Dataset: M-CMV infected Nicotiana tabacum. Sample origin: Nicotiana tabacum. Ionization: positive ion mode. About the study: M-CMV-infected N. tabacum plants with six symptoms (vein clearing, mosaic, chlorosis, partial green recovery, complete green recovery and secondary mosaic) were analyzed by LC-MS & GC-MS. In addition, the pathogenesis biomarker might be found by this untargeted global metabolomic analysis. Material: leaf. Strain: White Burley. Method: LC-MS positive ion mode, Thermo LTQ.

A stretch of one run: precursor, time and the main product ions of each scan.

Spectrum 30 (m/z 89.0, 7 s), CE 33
mass | Height
61.0 | 217
88.9 | 999

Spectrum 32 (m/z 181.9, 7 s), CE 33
mass | Height
132.9 | 441
134.0 | 999
135.0 | 399
136.1 | 51
162.0 | 37
163.2 | 83
164.0 | 209
165.0 | 30

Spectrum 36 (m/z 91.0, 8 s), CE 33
mass | Height
61.0 | 14
61.9 | 18
72.3 | 14
72.9 | 113
90.8 | 999

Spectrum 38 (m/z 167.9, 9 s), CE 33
mass | Height
121.1 | 362
122.1 | 160
123.0 | 58
134.9 | 90
139.0 | 82
140.1 | 113
148.9 | 372
149.9 | 999
151.0 | 538
167.9 | 53

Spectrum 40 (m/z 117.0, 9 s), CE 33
mass | Height
60.8 | 417
72.0 | 93
74.0 | 128
83.9 | 999
85.0 | 151
87.8 | 153
97.8 | 153
99.0 | 399
99.9 | 150
117.1 | 692

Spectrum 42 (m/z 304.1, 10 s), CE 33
mass | Height
199.3 | 173
286.3 | 132
286.9 | 999

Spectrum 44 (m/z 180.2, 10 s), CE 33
mass | Height
123.1 | 32
132.1 | 72
133.0 | 697
134.0 | 835
135.1 | 220
150.9 | 35
161.0 | 102
162.0 | 170
163.1 | 999

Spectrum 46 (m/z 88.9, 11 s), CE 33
mass | Height
60.9 | 188
89.0 | 999

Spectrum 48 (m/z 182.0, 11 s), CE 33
mass | Height
133.0 | 637
134.0 | 999
135.1 | 491
136.0 | 65
162.1 | 36
163.3 | 114
164.0 | 258
165.0 | 53

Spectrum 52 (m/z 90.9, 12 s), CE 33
mass | Height
60.9 | 25
61.8 | 41
72.9 | 180
90.9 | 999

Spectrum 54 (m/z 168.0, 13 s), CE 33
mass | Height
120.9 | 274
122.0 | 188
123.0 | 63
135.0 | 50
139.1 | 92
140.1 | 92
148.9 | 292
149.8 | 999
151.1 | 510
167.9 | 44

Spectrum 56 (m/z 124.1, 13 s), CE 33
mass | Height
67.9 | 61
94.9 | 31
105.9 | 36
106.9 | 999
124.0 | 510
